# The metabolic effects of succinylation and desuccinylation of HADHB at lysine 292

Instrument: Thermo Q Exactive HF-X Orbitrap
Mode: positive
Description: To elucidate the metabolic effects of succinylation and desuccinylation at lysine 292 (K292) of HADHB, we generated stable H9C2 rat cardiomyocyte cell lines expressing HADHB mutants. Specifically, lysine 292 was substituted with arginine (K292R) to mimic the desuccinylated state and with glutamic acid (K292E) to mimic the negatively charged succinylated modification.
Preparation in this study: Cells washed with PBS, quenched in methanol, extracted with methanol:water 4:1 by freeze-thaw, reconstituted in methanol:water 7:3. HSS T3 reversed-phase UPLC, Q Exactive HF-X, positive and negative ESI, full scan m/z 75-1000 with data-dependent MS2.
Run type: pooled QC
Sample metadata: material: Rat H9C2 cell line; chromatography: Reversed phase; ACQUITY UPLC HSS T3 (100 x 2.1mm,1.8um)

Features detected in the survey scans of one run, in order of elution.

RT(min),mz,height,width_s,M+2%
6.62,231.138,2.0e6,4,-
6.62,78.176,1.9e6,40,-
6.62,78.285,1.8e6,41,-
6.62,295.228,1.7e6,7,-
6.62,123.117,1.6e6,7,-
6.63,389.344,7.6e6,7,-
6.63,238.035,6.4e6,4,-
6.63,757.557,6.1e6,22,-
6.63,346.312,5.3e6,5,-
6.63,769.586,4.6e6,27,-
6.63,834.673,4.2e6,4,-
6.63,386.327,4.0e6,6,-
6.63,745.593,3.9e6,9,-
6.63,326.292,3.3e6,5,-
6.63,462.371,2.8e6,5,-
6.63,353.100,2.5e6,4,-
6.63,656.536,2.3e6,9,-
6.63,161.132,2.2e6,4,-
6.63,125.000,2.1e6,14,-
6.63,159.117,1.8e6,3,-
6.63,125.570,1.6e6,7,-
6.63,87.401,1.6e6,24,-
6.63,177.127,1.5e6,4,-
6.63,125.575,1.4e6,7,-
6.64,327.297,5.1e6,5,-
6.64,209.153,4.0e6,5,-
6.64,252.159,3.7e6,5,-
6.64,183.134,1.8e6,22,-
6.64,786.510,1.7e6,26,-
6.64,87.174,1.3e6,25,-
6.64,87.177,1.0e6,7,-
6.66,716.565,9.5e6,36,-
6.66,834.594,6.6e6,40,-
6.66,726.538,6.2e6,35,-
6.66,773.586,5.8e6,29,-
6.66,407.386,5.4e6,34,-
6.66,813.615,4.5e6,13,-
6.66,461.368,3.7e6,6,-
6.66,84.284,3.1e6,34,-
6.66,328.303,2.4e6,5,-
6.66,874.690,2.2e6,4,-
6.66,225.061,1.9e6,4,-
6.66,416.315,1.8e6,4,-
6.66,521.390,1.7e6,3,-
6.66,78.503,1.7e6,29,-
6.66,352.306,1.6e6,9,-
6.66,136.087,1.5e6,4,-
6.66,677.551,1.5e6,11,-
6.66,523.351,1.3e6,5,-
6.66,97.298,1.2e6,4,-
6.67,768.590,9.7e6,29,-
6.67,794.610,9.4e6,18,-
6.67,387.290,8.4e6,6,-
6.67,792.593,6.3e6,13,-
6.67,836.615,6.2e6,25,-
6.67,731.534,5.4e6,25,-
6.67,764.557,3.6e6,25,-
6.67,147.080,3.4e6,6,-
6.67,755.537,3.2e6,19,-
6.67,460.360,3.0e6,6,-
6.67,437.345,2.7e6,4,-
6.67,181.122,2.7e6,5,-
6.67,84.511,2.4e6,38,-
6.67,105.083,2.1e6,6,-
6.67,322.078,2.1e6,4,-
6.67,130.082,2.0e6,5,-
6.67,418.327,2.0e6,4,-
6.67,224.064,1.9e6,4,-
6.67,130.087,1.9e6,10,-
6.67,105.087,1.8e6,5,-
6.67,84.622,1.7e6,22,-
6.67,84.395,1.6e6,27,-
6.67,103.039,1.5e6,4,-
6.67,502.246,1.5e6,7,-
6.67,761.502,1.5e6,5,-
6.67,87.510,1.5e6,19,-
6.67,189.638,1.2e6,8,-
6.68,297.082,9.7e6,4,-
6.68,744.589,9.3e6,29,-
6.68,270.315,9.2e6,22,-
6.68,766.580,7.2e6,16,-
6.68,689.562,7.0e6,35,-
6.68,704.524,6.7e6,11,-
6.68,708.544,5.4e6,32,-
6.68,707.596,4.7e6,38,-
6.68,84.507,4.5e6,28,-
6.68,790.625,4.4e6,15,-
6.68,742.575,3.5e6,35,-
6.68,436.281,3.4e6,7,-
6.68,656.527,3.4e6,6,-
6.68,767.573,3.2e6,26,-
6.68,678.508,3.0e6,16,-
6.68,189.164,2.5e6,5,-
6.68,566.320,2.3e6,8,-
6.68,510.391,2.2e6,14,-
6.68,127.112,2.1e6,7,-
6.68,338.341,2.0e6,13,-
6.68,161.096,1.8e6,7,-
6.68,175.148,1.8e6,5,-
6.68,81.617,1.7e6,23,-
6.68,294.207,1.7e6,3,-
6.68,190.141,1.6e6,28,-
6.68,113.060,1.6e6,3,-
6.68,183.142,1.3e6,4,-
6.68,87.622,1.2e6,13,-
6.68,299.079,1.2e6,4,-
6.68,81.620,1.2e6,26,-
6.69,748.522,9.3e6,40,-
6.69,754.525,6.8e6,11,-
6.69,374.364,6.1e6,6,-
6.69,748.592,6.0e6,29,-
6.69,253.162,5.2e6,8,-
6.69,832.578,5.1e6,19,-
6.69,796.583,4.0e6,7,-
6.69,770.595,4.0e6,9,-
6.69,199.147,3.4e6,3,-
6.69,691.557,2.5e6,17,-
6.69,723.509,2.0e6,5,-
6.69,532.340,1.8e6,4,-
6.69,149.096,1.8e6,4,-
6.69,90.065,1.5e6,10,-
6.69,185.077,1.2e6,5,-
6.69,84.398,1.1e6,17,-
6.71,718.531,7.4e6,34,-
6.71,289.238,2.7e6,6,-
6.71,133.101,2.6e6,9,-
6.72,350.289,8.2e6,7,-
6.72,754.531,6.0e6,16,-
6.72,313.274,5.5e6,4,-
6.72,424.282,5.2e6,4,-
6.72,466.292,5.0e6,4,-
6.72,692.514,4.3e6,7,-
6.72,306.264,2.9e6,8,-
6.72,280.264,2.8e6,6,-
6.72,396.331,2.2e6,22,-
6.72,271.319,1.9e6,13,-
6.72,408.389,1.6e6,10,-
6.72,391.312,1.6e6,4,-
6.72,127.123,1.6e6,21,-
6.73,554.290,7.9e6,4,-
6.73,394.315,7.7e6,7,-
6.73,305.232,6.9e6,4,-
6.73,333.263,6.7e6,7,-
6.73,327.214,3.5e6,3,-
6.73,482.369,3.1e6,4,-
6.74,763.608,7.9e6,10,-
6.74,393.284,7.1e6,4,-
6.74,299.218,3.6e6,4,-
6.74,459.292,3.2e6,4,-
6.74,646.477,3.1e6,3,-
6.74,399.270,2.4e6,5,-
6.74,728.559,2.4e6,7,-
6.74,228.269,2.3e6,16,-
6.74,355.246,2.1e6,4,-
6.74,542.389,2.0e6,4,-
6.76,294.263,9.6e6,5,-
6.76,602.445,6.4e6,5,-
6.76,255.232,3.7e6,5,-
6.76,195.123,2.8e6,5,-
6.77,409.316,7.8e6,5,-
6.77,475.325,4.8e6,4,-
6.77,403.245,4.5e6,7,-
6.77,131.629,1.9e6,3,-
6.78,522.504,3.9e6,5,-
6.78,928.877,3.3e6,5,-
6.78,547.503,3.2e6,4,-
6.78,410.341,2.0e6,5,-
6.79,504.306,8.7e6,12,-
6.79,612.506,4.5e6,21,-
6.81,425.343,3.7e6,8,-
6.81,163.075,3.2e6,4,-
6.81,759.645,2.1e6,6,-
6.81,205.122,2.0e6,8,-
6.81,720.603,1.9e6,5,-
6.82,101.088,7.5e6,9,-
6.82,806.709,6.4e6,4,-
6.82,101.093,4.8e6,9,-
6.82,124.082,3.7e6,7,-
6.82,760.669,2.6e6,12,-
6.82,124.087,2.6e6,6,-
6.83,518.324,8.5e6,5,-
6.83,556.300,4.7e6,4,-
6.83,356.352,2.9e6,8,-
6.83,105.111,2.5e6,19,-
6.84,146.118,3.5e6,38,-
6.84,149.096,3.2e6,3,-
6.84,286.311,2.1e6,10,-
6.84,239.106,1.9e6,8,-
6.84,128.143,1.7e6,8,-
6.86,296.186,5.7e6,4,-
6.86,766.575,5.0e6,10,-
6.86,676.549,1.7e6,6,-
6.87,271.227,4.7e6,6,-
6.87,726.537,4.5e6,10,-
6.87,403.262,2.8e6,8,-
6.87,219.138,1.7e6,3,-
6.87,422.350,1.5e6,6,-
6.88,309.206,7.9e6,4,-
6.88,530.322,7.2e6,7,-
6.88,702.553,6.1e6,9,-
6.88,346.221,4.4e6,4,-
6.88,704.524,3.6e6,4,-
6.88,433.177,3.0e6,3,-
6.88,302.215,2.9e6,6,-
6.88,755.537,2.3e6,6,-
6.88,558.432,2.3e6,7,-
6.88,201.164,2.0e6,4,-
6.88,814.689,1.9e6,4,-
6.88,113.060,1.5e6,5,-
6.89,720.539,7.6e6,5,-
6.89,349.257,6.5e6,7,-
6.89,717.586,6.5e6,13,-
6.89,719.587,6.0e6,13,-
6.89,312.325,5.2e6,7,-
6.89,161.096,4.7e6,4,-
6.89,322.259,3.0e6,4,-
6.89,371.239,2.9e6,5,-
6.89,719.524,2.9e6,7,-
6.89,811.665,1.9e6,4,-
6.89,295.227,1.7e6,3,-
6.89,81.617,8.9e5,5,-
6.91,204.138,4.4e6,3,-
6.91,770.572,2.5e6,10,-
6.91,84.619,1.5e6,8,-
6.92,366.286,9.4e6,6,-
6.92,221.117,4.7e6,3,-
6.93,454.339,8.5e6,5,-
6.93,715.574,6.9e6,13,-
6.93,130.585,2.1e6,5,-
6.93,258.243,2.0e6,3,-
6.93,459.292,2.0e6,4,-
6.94,332.332,7.5e6,16,-
6.96,482.360,5.9e6,6,-
6.97,130.086,7.3e6,4,-
6.97,593.366,6.3e6,4,-
6.98,83.818,9.0e6,6,-
6.98,133.086,7.6e6,7,-
6.98,89.060,7.4e6,4,-
6.98,83.821,7.2e6,6,-
6.98,512.414,5.6e6,9,-
6.98,121.098,4.7e6,6,-
6.98,121.093,4.6e6,7,-
6.98,353.281,4.6e6,6,-
6.98,485.431,2.4e6,7,-
6.99,110.087,9.6e6,7,-
6.99,110.091,8.3e6,7,-
6.99,88.078,7.0e6,6,-
6.99,283.175,5.9e6,7,-
6.99,419.261,5.5e6,6,-
6.99,177.112,5.1e6,5,-
6.99,229.217,5.0e6,7,-
6.99,94.824,4.7e6,6,-
6.99,110.338,4.1e6,6,-
6.99,100.320,3.8e6,7,-
6.99,99.332,3.6e6,7,-
7.01,88.074,7.1e6,9,-
7.01,99.335,3.5e6,7,-
7.01,111.326,2.7e6,5,-
7.02,746.567,6.5e6,3,-
7.03,406.369,3.3e6,4,-
7.04,464.315,6.8e6,4,-
7.04,374.239,6.0e6,11,-
7.04,270.316,2.3e6,8,-
7.06,731.603,5.2e6,9,-
7.06,279.159,3.9e6,4,-
7.06,510.354,3.1e6,5,-
7.07,747.575,3.9e6,9,-
7.07,676.501,2.7e6,5,-
7.07,748.519,2.7e6,9,-
7.07,102.092,2.5e6,14,-
7.07,94.066,2.3e6,10,-
7.07,114.066,2.3e6,6,-
7.07,118.086,2.3e6,7,-
7.07,341.269,2.0e6,5,-
7.07,84.508,1.7e6,8,-
7.07,404.397,1.6e6,5,-
7.08,812.610,4.6e6,10,-
7.08,744.589,4.6e6,7,-
7.08,809.584,4.0e6,9,-
7.08,105.111,3.8e6,21,-
7.08,375.234,2.4e6,5,-
7.08,81.393,2.0e6,7,-
7.08,80.050,1.8e6,9,-
7.08,790.623,1.8e6,6,-
7.08,773.589,1.7e6,8,-
7.09,720.537,5.4e6,7,-
7.09,280.249,4.6e6,4,-
7.09,806.565,4.6e6,5,-
7.09,716.562,4.1e6,10,-
7.09,754.533,3.5e6,10,-
7.09,832.577,3.1e6,5,-
7.09,766.569,2.9e6,4,-
7.09,834.593,2.6e6,8,-
7.09,690.553,2.3e6,5,-
7.09,725.539,1.9e6,7,-
7.09,526.527,1.7e6,5,-
7.09,733.631,1.7e6,7,-
7.09,120.102,1.5e6,5,-
7.09,108.081,1.2e6,8,-
7.11,763.605,3.2e6,5,-
7.11,768.590,2.8e6,12,-
7.11,751.551,2.7e6,5,-
7.11,836.615,2.2e6,7,-
7.11,778.568,2.1e6,7,-
7.11,736.573,2.0e6,8,-
7.11,792.583,2.0e6,8,-
7.11,84.284,1.1e6,8,-
7.12,780.552,4.7e6,8,-
7.12,730.536,3.9e6,9,-
7.12,620.584,1.4e6,5,-
7.12,704.524,1.4e6,6,-
7.12,708.546,1.3e6,4,-
7.12,81.396,1.2e6,8,-
7.13,806.576,7.5e6,4,-
7.13,850.608,2.4e6,3,-
7.13,745.593,1.4e6,6,-
7.13,760.669,1.1e6,3,-
7.14,146.117,4.9e6,31,-
7.14,898.608,1.9e6,3,-
7.16,366.319,6.2e6,7,-
7.16,854.578,3.5e6,4,-
7.16,695.430,2.9e6,5,-
7.16,948.716,2.6e6,5,-
7.16,342.337,2.3e6,7,-
7.16,739.457,2.0e6,4,-
7.16,349.295,1.9e6,7,-
7.16,715.573,1.1e6,7,-
7.17,767.525,6.6e6,4,-
7.17,607.381,5.7e6,4,-
7.17,651.410,5.2e6,4,-
7.17,815.514,1.5e6,3,-
7.17,371.277,1.3e6,7,-
7.17,787.458,1.2e6,4,-
7.18,563.352,5.7e6,4,-
7.18,548.383,5.6e6,3,-
7.18,743.434,2.1e6,6,-
7.18,570.459,1.9e6,3,-
7.18,75.385,1.1e6,3,-
7.18,124.597,1.1e6,3,-
7.18,305.268,9.6e5,5,-
7.18,135.603,9.3e5,3,-
7.18,75.387,9.2e5,4,-
7.19,683.431,8.7e6,4,-
7.19,519.332,7.4e6,3,-
7.19,393.320,6.5e6,4,-
7.19,437.348,6.0e6,3,-
7.19,475.305,6.0e6,4,-
7.19,727.463,4.3e6,5,-
7.19,482.404,4.1e6,2,-
7.19,699.404,3.3e6,5,-
7.19,526.431,3.2e6,2,-
7.19,431.276,2.4e6,4,-
7.19,351.322,2.3e6,9,-
7.19,481.375,2.3e6,4,-
7.19,438.377,1.8e6,4,-
7.19,322.295,1.8e6,5,-
7.19,573.396,1.4e6,4,-
7.19,905.691,1.4e6,8,-
7.19,316.230,1.1e6,5,-
7.19,113.591,1.1e6,4,-
7.19,337.314,1.1e6,7,-
7.19,327.249,9.3e5,3,-
7.21,414.319,7.5e6,5,-
7.21,611.353,5.8e6,5,-
7.21,655.382,5.2e6,5,-
7.21,529.373,2.5e6,5,-
7.21,419.276,1.9e6,5,-
7.21,397.293,1.3e6,4,-
7.21,618.457,1.3e6,5,-
7.21,271.154,9.3e5,3,-
7.22,463.302,9.4e6,5,-
7.22,567.327,5.0e6,5,-
7.22,523.300,4.0e6,4,-
7.22,441.323,3.5e6,5,-
7.22,485.346,3.0e6,5,-
7.22,479.278,2.6e6,4,-
7.22,284.295,1.3e6,5,-
7.22,370.296,1.1e6,4,-
7.22,118.065,8.5e5,5,-
7.23,485.288,2.0e6,3,-
7.23,368.353,7.8e5,16,-
7.23,524.368,7.8e5,8,-
7.26,360.361,1.3e6,11,-
7.26,806.563,1.1e6,12,-
7.26,417.378,1.0e6,11,-
7.27,860.672,2.6e6,10,22
7.28,734.561,5.9e6,8,-
7.28,718.572,1.9e6,9,-
7.29,763.604,1.0e6,11,-
7.31,503.353,1.3e6,5,-
7.31,725.554,8.1e5,9,-
7.32,816.642,4.1e6,7,-
7.32,820.600,3.8e6,5,36
7.32,864.627,1.6e6,4,-
7.33,781.533,1.7e6,5,-
7.33,797.505,1.3e6,4,-
7.33,516.391,1.0e6,5,-
7.33,604.443,9.6e5,5,-
7.33,825.555,9.3e5,4,-
7.33,560.413,8.8e5,6,-
